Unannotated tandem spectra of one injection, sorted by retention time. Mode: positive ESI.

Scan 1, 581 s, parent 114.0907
data <- data.frame(mz = c(114.0903, 114.1214),
  intensity = c(999, 125))

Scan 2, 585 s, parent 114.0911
data <- data.frame(mz = c(113.0523, 114.0182, 114.0619, 114.0901),
  intensity = c(112, 114, 85, 999))

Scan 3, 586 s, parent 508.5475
data <- data.frame(mz = c(82.9840, 85.1030, 183.2125, 240.1700, 245.1411, 253.2608, 254.2475, 265.1974, 271.2487, 281.2928, 282.2821, 283.2691, 284.2880, 299.3220, 300.3108, 327.3254, 448.4229, 508.5536),
  intensity = c(82, 73, 87, 79, 88, 63, 172, 103, 89, 75, 162, 67, 124, 80, 84, 68, 64, 999))

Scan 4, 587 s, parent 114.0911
data <- data.frame(mz = c(114.0934),
  intensity = c(999))

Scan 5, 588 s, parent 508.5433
data <- data.frame(mz = c(86.1015, 113.1341, 139.0832, 235.2003, 240.2705, 253.2672, 254.2516, 256.2583, 266.2017, 267.1930, 271.2724, 282.2819, 284.2802, 299.3131, 376.2584, 391.1674, 448.4019, 508.5452),
  intensity = c(25, 39, 28, 25, 32, 32, 38, 62, 32, 26, 38, 38, 58, 26, 23, 27, 28, 999))

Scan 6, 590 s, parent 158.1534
data <- data.frame(mz = c(141.0721, 158.1540),
  intensity = c(131, 999))

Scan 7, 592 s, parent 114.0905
data <- data.frame(mz = c(111.0187, 114.0920),
  intensity = c(90, 999))

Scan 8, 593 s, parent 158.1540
data <- data.frame(mz = c(102.0913, 158.1507),
  intensity = c(218, 999))

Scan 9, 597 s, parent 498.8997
data <- data.frame(mz = c(158.9377, 158.9604, 192.0554, 196.1311, 223.1290, 226.9496, 229.7621, 230.1019, 255.0246, 259.1042, 270.0180, 294.9450, 297.0689, 322.1115, 347.2224, 362.9266, 378.0052, 456.8493),
  intensity = c(72, 223, 92, 77, 77, 999, 63, 79, 125, 101, 116, 92, 81, 77, 127, 313, 103, 98))

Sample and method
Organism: Staphylococcus epidermidis
Instrument: maXis
Material: bacterial culture supernatant extract
Medium: Tryptic Soy Broth
Extract: methanol
Setting: healthy human skin isolate
Study: Staphylococcus healthy skin isolates
Accession: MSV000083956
